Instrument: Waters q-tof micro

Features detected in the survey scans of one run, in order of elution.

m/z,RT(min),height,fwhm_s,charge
622.481,4.12,1.6e3,3,-
710.265,4.12,3.0e3,3,-
409.382,4.12,2.4e3,2,1
688.528,4.12,1.6e3,3,-
191.180,4.12,2.1e3,2,-
880.589,4.13,9.4e3,6,1
743.578,4.13,6.3e3,5,-
678.544,4.13,3.5e3,4,-
847.560,4.13,2.9e3,2,-
715.554,4.13,2.6e3,2,-
882.609,4.13,1.7e3,2,-
873.537,4.13,1.4e3,3,-
750.559,4.13,3.8e3,3,-
821.532,4.13,2.1e3,2,-
727.558,4.13,1.4e3,1,-
814.572,4.14,4.4e3,3,-
847.537,4.14,2.4e3,3,-
551.503,4.14,1.6e3,3,-
857.582,4.14,3.1e3,3,-
615.531,4.14,2.2e3,3,-
860.535,4.14,2.0e3,3,-
842.557,4.14,1.5e3,2,1
586.439,4.15,7.8e3,2,1
760.518,4.15,2.3e3,7,-
551.516,4.15,2.2e3,2,-
822.526,4.15,2.1e3,6,-
885.549,4.15,2.5e3,3,1
774.541,4.15,2.2e3,8,-
796.513,4.15,1.4e3,2,-
779.588,4.15,1.3e3,2,-
812.526,4.16,5.2e3,3,1
761.535,4.16,1.7e3,2,-
677.531,4.16,1.3e3,2,-
930.608,4.17,7.7e3,3,1
752.561,4.17,6.7e3,3,1
746.588,4.17,2.4e3,1,-
623.505,4.17,6.5e3,2,1
649.520,4.17,5.3e3,3,1
776.573,4.17,2.0e3,3,-
816.556,4.17,5.5e3,4,1
787.524,4.17,2.1e3,4,-
645.542,4.17,1.8e3,2,-
776.584,4.17,1.7e3,2,-
341.306,4.18,4.3e3,3,-
583.327,4.18,2.6e3,3,-
865.570,4.18,2.1e3,3,-
933.626,4.18,1.5e3,3,1
269.227,4.18,1.5e3,2,-
817.549,4.19,2.7e3,2,-
707.468,4.19,1.4e3,2,-
603.293,4.19,1.3e3,2,-
707.033,4.19,3.4e3,1,-
842.576,4.19,1.7e3,2,-
707.173,4.19,4.2e3,1,-
371.263,4.19,1.5e3,3,2
705.505,4.20,1.5e3,3,-
685.565,4.20,3.0e3,3,1
704.503,4.20,2.0e3,3,3
844.613,4.20,2.0e3,2,1
743.592,4.20,1.5e3,2,-
705.351,4.20,3.0e3,2,-
704.356,4.20,2.3e3,2,-
641.550,4.20,1.7e3,6,-
862.628,4.21,7.3e3,3,-
688.490,4.21,1.8e3,2,-
704.712,4.21,1.6e3,3,-
863.657,4.21,1.3e3,2,1
743.563,4.21,1.8e3,1,-
806.558,4.21,2.1e3,4,-
782.828,4.21,2.0e3,2,-
704.636,4.22,4.0e3,2,-
727.563,4.22,2.8e3,4,-
768.570,4.22,2.7e3,2,-
865.584,4.22,1.9e3,1,-
702.509,4.22,1.4e3,2,-
748.531,4.22,9.5e3,6,-
804.555,4.22,8.4e3,3,1
492.477,4.22,5.7e3,3,1
691.546,4.22,1.3e3,3,-
786.581,4.23,5.0e3,2,-
703.494,4.23,2.6e3,1,-
714.509,4.24,2.7e3,5,1
838.600,4.24,1.5e3,3,-
734.353,4.24,6.9e3,2,-
821.582,4.24,2.2e3,1,-
733.281,4.24,1.8e3,1,1
733.844,4.24,3.5e3,2,-
733.352,4.24,2.4e3,2,-
733.620,4.25,4.7e3,2,-
830.570,4.25,1.0e4,5,1
764.533,4.25,4.1e3,6,-
771.584,4.25,3.5e3,2,-
906.614,4.25,2.0e3,1,-
758.433,4.25,1.4e3,2,-
759.491,4.26,1.5e3,5,1
679.544,4.26,5.4e3,2,1
768.585,4.26,4.4e3,2,-
907.606,4.26,1.6e3,1,-
630.574,4.26,1.4e3,2,-
752.529,4.26,2.7e3,3,1
759.084,4.27,4.4e3,2,-
759.229,4.27,3.1e3,2,-
339.289,4.27,1.6e3,2,-
772.583,4.27,1.3e3,2,-
313.275,4.27,1.3e3,2,-
551.506,4.27,8.0e3,2,1
536.503,4.27,6.5e3,3,1
732.616,4.27,6.3e3,10,-
796.522,4.27,5.5e3,7,-
889.580,4.27,5.3e3,6,-
906.605,4.27,3.1e3,3,-
732.474,4.27,1.9e3,2,-
768.573,4.28,5.7e3,3,-
630.555,4.28,4.8e3,6,1
558.484,4.28,1.3e3,2,-
743.578,4.28,3.4e3,4,-
580.530,4.28,2.6e3,3,-
771.517,4.29,7.8e3,4,1
793.577,4.29,5.5e3,1,-
757.557,4.29,4.0e3,6,-
797.527,4.29,3.3e3,6,-
718.552,4.29,2.6e3,3,-
890.592,4.29,2.1e3,1,-
885.546,4.29,1.7e3,2,1
768.587,4.30,3.5e3,2,-
1133.835,4.30,2.9e3,1,2
822.531,4.30,2.8e3,2,-
856.586,4.30,2.7e3,7,1
881.598,4.30,2.1e3,3,-
812.552,4.30,3.8e3,2,1
774.542,4.30,2.8e3,4,-
708.541,4.30,2.8e3,1,-
702.539,4.30,2.8e3,4,-
1146.827,4.30,2.5e3,6,-
848.538,4.30,2.2e3,4,-
714.542,4.30,5.3e3,3,1
726.552,4.30,2.5e3,1,-
661.528,4.30,2.2e3,2,1
1133.320,4.30,1.9e3,5,-
1120.813,4.30,1.4e3,2,-
758.634,4.31,7.1e3,8,-
731.580,4.31,4.2e3,2,-
717.558,4.31,3.2e3,1,-
798.589,4.31,2.5e3,5,-
882.608,4.31,1.4e3,2,-
733.620,4.31,4.5e3,3,-
715.542,4.31,2.5e3,2,-
798.531,4.31,2.4e3,2,-
778.546,4.31,1.9e3,4,-
863.637,4.31,1.4e3,1,-
846.601,4.31,9.9e3,3,1
884.619,4.31,6.5e3,3,1
899.598,4.31,2.3e3,3,-
1146.324,4.31,2.2e3,5,-
733.204,4.32,3.0e3,3,-
736.512,4.32,2.7e3,2,-
639.572,4.32,2.5e3,3,1
1159.838,4.32,1.7e3,4,2
598.485,4.34,5.1e3,2,-
732.463,4.34,3.5e3,5,-
788.605,4.34,3.3e3,2,-
737.523,4.34,2.7e3,2,-
759.873,4.34,2.2e3,3,-
733.481,4.34,1.9e3,3,-
640.586,4.34,1.8e3,3,-
1159.825,4.34,1.8e3,4,2
1147.327,4.34,1.7e3,6,-
765.043,4.34,1.5e3,2,-
733.993,4.34,1.4e3,4,-
710.513,4.34,9.1e3,3,1
759.231,4.34,5.4e3,3,-
615.533,4.34,4.3e3,3,1
812.539,4.34,3.2e3,9,-
759.084,4.34,7.3e3,3,-
842.571,4.34,3.0e3,3,1
875.564,4.34,1.6e3,4,-
814.543,4.34,1.6e3,2,-
790.545,4.35,5.0e3,2,-
747.579,4.35,2.2e3,1,-
760.390,4.35,2.1e3,3,-
824.597,4.35,1.8e3,3,-
664.492,4.35,5.6e3,2,1
737.528,4.35,3.1e3,2,-
759.379,4.35,1.7e3,2,-
817.620,4.35,1.4e3,3,-
744.558,4.36,6.2e3,9,1
863.558,4.36,1.5e3,3,-
785.719,4.36,1.4e3,2,-
788.597,4.36,6.4e3,4,1
816.611,4.36,2.2e3,3,-
651.535,4.36,5.4e3,4,-
837.621,4.36,2.5e3,2,-
706.602,4.36,1.6e3,1,-
736.576,4.37,1.0e4,3,1
763.521,4.37,6.5e3,2,-
840.570,4.37,2.9e3,5,-
759.492,4.37,1.6e3,2,-
641.547,4.37,1.5e3,3,1
784.869,4.37,1.1e4,2,-
736.592,4.37,6.4e3,2,-
